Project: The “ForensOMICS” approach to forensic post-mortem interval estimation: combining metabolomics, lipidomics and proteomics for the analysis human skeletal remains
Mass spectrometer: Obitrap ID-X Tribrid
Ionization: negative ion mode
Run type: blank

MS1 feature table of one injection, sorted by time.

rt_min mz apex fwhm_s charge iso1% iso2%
11.15 452.311 2.3e4 3 - - -
11.15 473.253 2.1e4 3 - - -
11.16 1150.878 3.1e4 24 - - -
11.16 1077.720 2.4e4 4 - - -
11.17 1071.731 2.4e4 2 - - -
11.17 918.673 2.4e4 10 - - -
11.17 527.288 2.1e4 4 - - -
11.17 971.640 3.4e4 3 - - -
11.17 1180.853 3.2e4 4 - - -
11.17 633.341 3.0e4 3 - - -
11.17 948.650 2.9e4 7 - - -
11.17 789.605 2.6e4 5 - - -
11.17 1067.808 2.3e4 2 - - -
11.17 1105.670 2.2e4 4 - - -
11.17 834.564 2.2e4 6 - - -
11.17 618.350 2.0e4 3 - - -
11.18 872.631 2.8e4 7 - - -
11.18 946.611 4.1e4 2 - - -
11.18 818.599 2.7e4 10 - - -
11.18 839.541 2.7e4 15 - - -
11.18 891.677 2.3e4 2 - - -
11.18 1112.680 2.2e4 5 - - -
11.18 935.575 2.1e4 9 - - -
11.19 1024.633 2.7e4 18 - - -
11.19 600.851 2.5e4 3 - - -
11.19 901.637 3.5e4 2 - - -
11.19 851.637 2.4e4 8 - - -
11.20 929.595 3.3e4 16 - - -
11.20 716.839 2.8e4 5 - - -
11.20 1052.797 2.5e4 11 - - -
11.20 1007.799 2.4e4 8 - - -
11.20 1226.865 2.4e4 11 - - -
11.20 800.592 3.4e4 12 - - -
11.20 859.592 2.8e4 9 - - -
11.20 370.159 2.5e4 8 - - -
11.20 1147.717 2.5e4 20 - - -
11.20 601.377 2.2e4 2 - - -
11.20 882.660 2.1e4 4 - - -
11.20 969.643 2.1e4 2 - - -
11.20 774.798 2.9e4 40 - - -
11.20 762.769 2.6e4 7 - - -
11.20 644.847 2.5e4 10 - - -
11.20 673.392 2.5e4 12 - - -
11.21 950.592 2.7e4 10 1 60 -
11.21 685.422 2.5e4 7 - - -
11.21 850.815 2.5e4 3 - - -
11.21 518.300 2.0e4 5 - - -
11.21 662.827 2.5e4 8 - - -
11.21 906.694 2.3e4 10 - - -
11.21 359.261 2.1e4 2 - - -
11.21 980.590 2.1e4 2 - - -
11.21 700.792 2.1e4 6 - - -
11.21 813.511 2.1e4 4 - - -
11.22 1110.856 2.1e4 5 - - -
11.22 607.324 2.1e4 10 - - -
11.22 897.653 2.5e4 27 - - -
11.22 624.862 2.3e4 23 - - -
11.22 459.882 2.2e4 11 - - -
11.22 1067.810 2.1e4 5 - - -
11.23 905.691 2.6e4 4 - - -
11.23 1146.712 2.1e4 4 - - -
11.23 473.253 2.4e4 5 - - -
11.24 616.767 2.0e4 2 - - -
11.24 873.698 2.1e4 3 - - -
11.25 391.895 2.1e4 1 - - -
11.25 398.885 2.1e4 5 - - -
11.25 377.243 3.1e4 5 - - -
11.25 643.374 2.1e4 23 - - -
11.25 589.899 2.2e4 6 - - -
11.26 496.831 2.5e4 15 - - -
11.26 1000.689 2.2e4 4 - - -
11.27 982.677 3.3e4 20 - - -
11.27 751.408 2.8e4 5 - - -
11.27 819.637 2.1e4 2 - - -
11.27 1023.634 3.9e4 9 - - -
11.27 850.636 3.2e4 9 1 57 -
11.27 902.640 2.6e4 3 - - -
11.27 929.596 2.5e4 7 - - -
11.27 1053.798 2.4e4 5 - - -
11.27 915.608 2.0e4 6 - - -
11.27 760.616 3.5e4 13 - - -
11.27 949.590 3.1e4 5 - - -
11.27 1003.654 2.3e4 5 - - -
11.27 1216.838 2.2e4 6 - - -
11.27 730.814 2.2e4 3 - - -
11.27 935.576 2.1e4 4 - - -
11.28 1079.838 3.4e4 3 - - -
11.28 948.653 2.5e4 3 - - -
11.28 1112.681 2.4e4 2 - - -
11.28 406.305 2.2e4 17 - - -
11.28 899.628 3.1e4 16 - - -
11.28 923.604 3.0e4 3 - - -
11.28 719.566 2.5e4 7 - - -
11.28 818.598 2.5e4 4 - - -
11.28 632.806 2.4e4 15 - - -
11.28 1065.670 2.0e4 4 - - -
11.29 882.661 2.5e4 3 - - -
11.30 1234.971 2.6e4 9 - - -
11.30 1111.855 2.4e4 8 - - -
11.30 689.392 2.5e4 33 - - -
11.30 1105.668 2.3e4 5 - - -
11.30 854.606 2.2e4 5 - - -
11.30 843.540 2.2e4 4 - - -
11.30 356.844 2.2e4 13 - - -
11.31 930.605 2.3e4 2 - - -
11.31 494.150 2.1e4 5 - - -
11.31 1218.836 2.1e4 3 - - -
11.31 398.885 2.1e4 10 - - -
11.31 1227.866 2.0e4 3 - - -
11.31 768.780 2.3e4 4 - - -
11.32 598.852 2.7e4 2 - - -
11.32 914.679 2.0e4 3 - - -
11.33 873.701 3.0e4 6 - - -
11.33 918.673 2.8e4 6 - - -
11.33 466.301 2.6e4 33 - - -
11.33 994.636 3.5e4 15 - - -
11.33 477.156 2.1e4 5 - - -
11.33 1127.814 2.0e4 2 - - -
11.34 488.886 2.2e4 6 - - -
11.34 930.607 2.2e4 5 - - -
11.34 1088.748 3.0e4 22 - - -
11.35 550.777 2.3e4 10 - - -
11.35 477.342 2.3e4 7 - - -
11.35 608.320 2.0e4 6 - - -
11.35 1226.865 2.2e4 5 - - -
11.35 830.757 2.1e4 2 - - -
11.35 722.406 2.1e4 8 - - -
11.35 443.895 2.0e4 9 - - -
11.36 358.859 2.3e4 3 - - -
11.36 1003.655 2.1e4 2 - - -
11.36 1147.715 2.7e4 6 - - -
11.36 1216.837 2.3e4 3 - - -
11.36 397.887 2.2e4 10 - - -
11.37 839.541 2.6e4 23 - - -
11.37 948.652 2.6e4 7 - - -
11.37 1110.857 2.5e4 13 - - -
11.37 1024.631 2.2e4 3 - - -
11.37 859.592 2.1e4 2 - - -
11.38 973.661 3.5e4 4 - - -
11.38 440.886 2.7e4 7 - - -
11.38 452.311 2.6e4 4 - - -
11.38 1053.798 2.5e4 4 - - -
11.38 774.798 2.2e4 2 - - -
11.38 1106.667 2.2e4 2 - - -
11.38 494.150 2.2e4 10 - - -
11.38 825.621 2.9e4 15 - - -
11.38 756.462 2.5e4 5 - - -
11.38 798.509 2.1e4 7 - - -
11.38 354.847 2.5e4 6 - - -
11.38 1067.808 2.5e4 7 1 66 -
11.38 359.261 2.4e4 12 - - -
11.38 1233.968 2.4e4 23 - - -
11.38 1227.867 2.2e4 3 - - -
11.39 1216.836 2.4e4 2 - - -
11.39 941.779 2.1e4 4 - - -
11.39 459.882 2.6e4 12 - - -
11.39 1218.838 2.1e4 3 - - -
11.40 858.559 2.9e4 23 - - -
11.40 906.693 2.4e4 6 - - -
11.40 1179.850 2.2e4 4 - - -
11.40 902.638 2.1e4 1 - - -
11.40 925.644 3.1e4 7 - - -
11.40 527.288 2.9e4 5 - - -
11.40 1002.652 2.8e4 3 - - -
11.40 454.847 2.6e4 2 - - -
11.40 761.614 2.4e4 12 - - -
11.40 928.600 2.4e4 11 - - -
11.40 352.910 2.3e4 14 - - -
11.40 981.760 2.3e4 18 - - -
11.40 1069.806 2.0e4 4 - - -
11.41 798.424 3.2e4 27 - - -
11.41 633.342 2.2e4 7 - - -
11.41 789.607 2.4e4 3 - - -
11.41 637.322 2.2e4 6 - - -
11.42 477.342 2.5e4 8 - - -
11.42 774.797 2.2e4 3 - - -
11.43 841.539 3.4e4 5 - - -
11.43 719.565 2.1e4 3 - - -
11.43 703.444 2.1e4 3 - - -
11.44 929.596 2.7e4 6 - - -
11.44 564.818 2.3e4 17 - - -
11.44 584.811 2.1e4 4 - - -
11.44 413.123 2.0e4 6 - - -
11.44 818.597 2.3e4 2 - - -
11.44 1003.654 2.1e4 3 - - -
11.44 612.298 2.5e4 16 - - -
11.45 969.644 2.4e4 16 - - -
11.46 698.796 2.8e4 15 - - -
11.46 907.634 2.1e4 3 - - -
11.46 508.874 2.8e4 7 - - -
11.46 1078.718 2.2e4 2 - - -
11.46 527.288 2.1e4 6 - - -
11.47 518.300 2.6e4 6 - - -
11.47 797.506 2.6e4 12 - - -
11.47 1234.971 2.4e4 3 - - -
11.47 1227.867 2.4e4 17 - - -
11.47 923.603 2.2e4 7 - - -
11.47 840.470 2.0e4 5 - - -
11.47 395.264 2.2e4 7 - - -
11.48 462.877 3.1e4 2 - - -
11.48 833.563 2.9e4 8 - - -
11.48 971.640 2.8e4 10 - - -
11.48 1024.631 2.8e4 4 - - -
11.48 854.605 2.2e4 2 - - -
11.48 1149.875 2.8e4 10 - - -
11.48 1147.716 2.6e4 3 - - -
11.48 561.345 2.3e4 27 - - -
11.48 420.897 2.3e4 24 - - -
11.48 884.600 2.2e4 6 - - -
11.48 928.600 2.1e4 1 - - -
11.49 777.589 2.0e4 7 - - -
11.50 1217.843 2.4e4 4 - - -
11.50 941.778 2.6e4 3 - - -
11.50 488.322 2.4e4 21 - - -
11.50 1040.734 2.1e4 2 - - -
11.50 1088.748 4.0e4 2 1 38 -
11.50 925.645 2.1e4 3 - - -
11.51 864.581 3.0e4 2 - - -
11.51 1077.720 2.2e4 4 - - -
11.51 1112.684 2.6e4 14 - - -
11.51 902.577 2.6e4 12 - - -
11.51 854.606 2.5e4 18 - - -
11.52 873.701 2.1e4 2 - - -
11.52 370.159 2.7e4 7 - - -
11.53 1007.798 2.4e4 14 - - -
11.54 630.808 3.3e4 2 - - -
11.54 354.847 2.2e4 4 - - -
11.54 1146.712 2.1e4 4 - - -
11.55 751.408 2.9e4 2 - - -
11.55 906.604 2.2e4 1 - - -
11.55 1104.664 2.2e4 7 - - -
11.55 914.597 2.1e4 3 - - -
11.55 873.696 2.1e4 2 - - -
11.55 518.300 2.6e4 19 - - -
11.55 1105.876 2.1e4 3 - - -
11.55 473.253 2.0e4 9 - - -
11.56 1068.736 2.4e4 8 - - -
11.56 841.538 2.5e4 2 - - -
11.56 656.812 2.2e4 2 - - -
11.56 1217.842 2.6e4 7 - - -
11.56 397.887 2.2e4 11 - - -
11.57 406.305 2.3e4 5 - - -
11.57 929.596 2.2e4 10 - - -
11.57 652.798 2.1e4 4 - - -
11.58 624.861 2.3e4 42 - - -
11.58 906.693 2.4e4 10 - - -
11.58 1077.719 2.3e4 2 1 103 -
11.58 589.899 2.0e4 15 - - -
11.59 377.243 3.0e4 2 - - -
11.59 637.322 2.8e4 7 - - -
11.59 789.605 2.2e4 5 - - -
11.59 883.596 2.2e4 7 - - -
11.59 1127.814 2.1e4 3 - - -
11.59 598.852 2.1e4 6 - - -
11.60 958.646 3.1e4 6 - - -
11.60 1154.826 2.5e4 10 - - -
11.60 1234.971 2.4e4 5 - - -
11.60 644.848 2.3e4 30 - - -
11.60 970.646 2.2e4 5 - - -
11.60 951.588 2.1e4 2 - - -
11.61 762.770 2.3e4 9 - - -
11.61 841.538 2.2e4 5 - - -
11.61 850.815 2.5e4 36 - - -
11.61 501.145 2.1e4 1 - - -
11.61 1000.687 2.4e4 16 - - -
11.61 756.462 2.3e4 6 - - -
11.61 995.769 2.1e4 2 - - -
11.62 730.815 2.1e4 11 - - -
11.63 395.264 3.1e4 2 - - -
11.63 1216.838 2.8e4 11 - - -
11.63 1068.809 2.8e4 8 - - -
11.63 1024.631 2.8e4 9 - - -
11.63 849.671 2.7e4 7 - - -
11.63 1053.797 2.5e4 1 - - -
11.63 766.782 2.3e4 22 - - -
11.63 685.422 2.2e4 14 - - -
11.63 868.590 2.4e4 2 - - -
11.64 1028.686 2.9e4 8 - - -
11.64 751.408 2.5e4 4 - - -
11.64 859.592 2.0e4 2 - - -
11.64 899.628 2.6e4 10 - - -
11.64 391.895 2.5e4 26 - - -
11.64 873.700 2.3e4 7 - - -
11.64 802.585 2.0e4 3 - - -
11.65 589.899 2.4e4 7 - - -
11.65 527.870 2.0e4 4 - - -
11.66 710.822 2.1e4 2 - - -
11.66 1037.677 3.0e4 4 - - -
11.66 1169.863 2.2e4 2 - - -
11.66 941.777 2.8e4 3 1 77 -
11.66 634.888 2.0e4 13 - - -
11.67 877.557 2.1e4 3 - - -
11.67 1069.806 2.6e4 9 - - -
11.67 1218.839 2.4e4 7 - - -
11.67 984.642 2.3e4 5 - - -
11.67 762.770 2.3e4 3 - - -
11.67 443.895 2.2e4 6 - - -
11.67 851.638 2.1e4 5 - - -
11.67 550.777 2.0e4 6 - - -
11.67 1112.686 2.1e4 3 - - -
11.67 632.806 2.0e4 8 - - -
11.67 995.768 2.0e4 2 - - -
11.67 456.250 2.0e4 10 - - -
11.68 906.693 2.9e4 12 - - -
11.68 971.641 2.9e4 5 - - -
11.68 994.639 2.4e4 6 - - -
11.68 840.786 2.3e4 12 - - -
11.68 511.883 2.3e4 4 - - -
11.68 800.592 2.2e4 3 - - -
11.68 874.704 2.2e4 2 - - -
11.68 1078.717 2.1e4 2 - - -
11.68 902.639 2.4e4 4 - - -
11.68 907.635 2.2e4 4 - - -
11.68 1065.672 2.1e4 4 - - -
11.68 928.600 2.1e4 4 - - -
11.69 721.410 2.9e4 5 - - -
11.69 891.677 2.4e4 2 - - -
11.69 1217.841 2.3e4 4 - - -
11.69 958.646 2.4e4 4 - - -
11.70 942.596 2.8e4 5 - - -
11.70 1071.729 2.1e4 4 - - -
11.70 1105.876 2.0e4 8 - - -
11.70 377.243 3.0e4 12 - - -
11.70 938.699 2.9e4 37 - - -
11.70 477.156 2.2e4 10 - - -
11.70 833.564 2.0e4 4 - - -
11.72 1066.672 2.1e4 6 - - -
11.72 616.767 2.1e4 3 - - -
11.72 921.599 2.0e4 5 - - -
11.73 358.859 2.5e4 9 - - -
11.73 527.288 2.1e4 7 - - -
11.73 1078.718 2.1e4 3 - - -
11.73 519.388 3.4e4 11 - - -
11.73 703.444 2.4e4 12 - - -
11.74 618.764 2.2e4 29 - - -
11.74 590.822 2.2e4 8 - - -
11.74 428.843 2.5e4 6 - - -
11.74 561.346 2.4e4 7 - - -
11.74 1112.855 2.1e4 2 - - -
11.74 1037.676 2.0e4 4 - - -
11.75 1024.632 2.4e4 3 - - -
11.75 1154.826 2.2e4 10 1 97 -
11.75 840.786 2.1e4 5 - - -
11.76 477.341 2.6e4 4 - - -
11.76 830.757 2.3e4 5 - - -
11.76 782.577 2.1e4 6 - - -
11.76 607.324 2.2e4 28 - - -
11.76 1104.663 2.1e4 5 - - -
11.77 858.560 2.7e4 4 - - -
11.77 1040.734 2.2e4 4 - - -
11.77 958.646 2.0e4 4 - - -
11.78 941.592 2.5e4 5 - - -
11.78 632.806 2.5e4 6 - - -
11.78 1000.687 2.4e4 8 - - -
11.78 643.374 2.2e4 8 - - -
11.78 762.770 2.1e4 10 - - -
11.78 1146.712 3.1e4 4 - - -
11.78 604.869 3.0e4 5 - - -
11.78 873.699 3.0e4 1 1 79 -
11.78 1095.844 2.1e4 2 - - -
11.78 583.213 2.1e4 4 - - -
11.78 971.642 2.3e4 7 - - -
11.78 990.699 2.1e4 2 - - -
11.78 358.859 2.1e4 3 - - -
11.78 766.783 2.1e4 5 - - -
11.79 721.410 2.3e4 5 - - -
11.79 559.306 2.2e4 35 - - -
11.79 637.322 2.0e4 3 - - -
11.79 469.126 2.0e4 6 - - -
11.80 683.505 3.3e4 6 - - -
11.80 466.301 2.3e4 8 - - -
11.80 391.895 2.2e4 9 - - -
11.80 943.637 2.0e4 2 - - -
11.81 891.677 3.0e4 7 - - -
11.81 902.640 2.6e4 6 - - -
11.81 487.305 2.4e4 7 - - -
11.81 890.637 2.2e4 2 - - -
11.81 413.123 2.2e4 1 - - -
11.81 1078.717 2.1e4 3 - - -
11.81 618.350 2.0e4 7 - - -
11.81 452.311 2.8e4 3 - - -
11.81 511.883 2.2e4 29 - - -
11.82 958.644 2.4e4 2 - - -
11.82 789.605 2.4e4 1 - - -
11.82 1095.842 2.3e4 4 - - -
11.82 1112.685 2.3e4 4 - - -
11.83 983.675 2.7e4 5 - - -
11.83 766.782 2.0e4 5 - - -
11.83 849.671 2.2e4 20 - - -
11.83 537.899 2.5e4 14 - - -
11.83 459.882 2.4e4 27 - - -
11.83 482.790 2.2e4 3 - - -
11.83 666.840 2.1e4 4 - - -
11.84 618.764 2.8e4 16 - - -
11.84 361.162 2.3e4 5 - - -
11.84 633.342 2.1e4 22 - - -
11.84 1068.809 2.1e4 3 - - -
11.84 969.644 3.2e4 16 1 62 -
11.84 370.159 2.2e4 8 - - -
11.84 1071.728 2.2e4 5 - - -
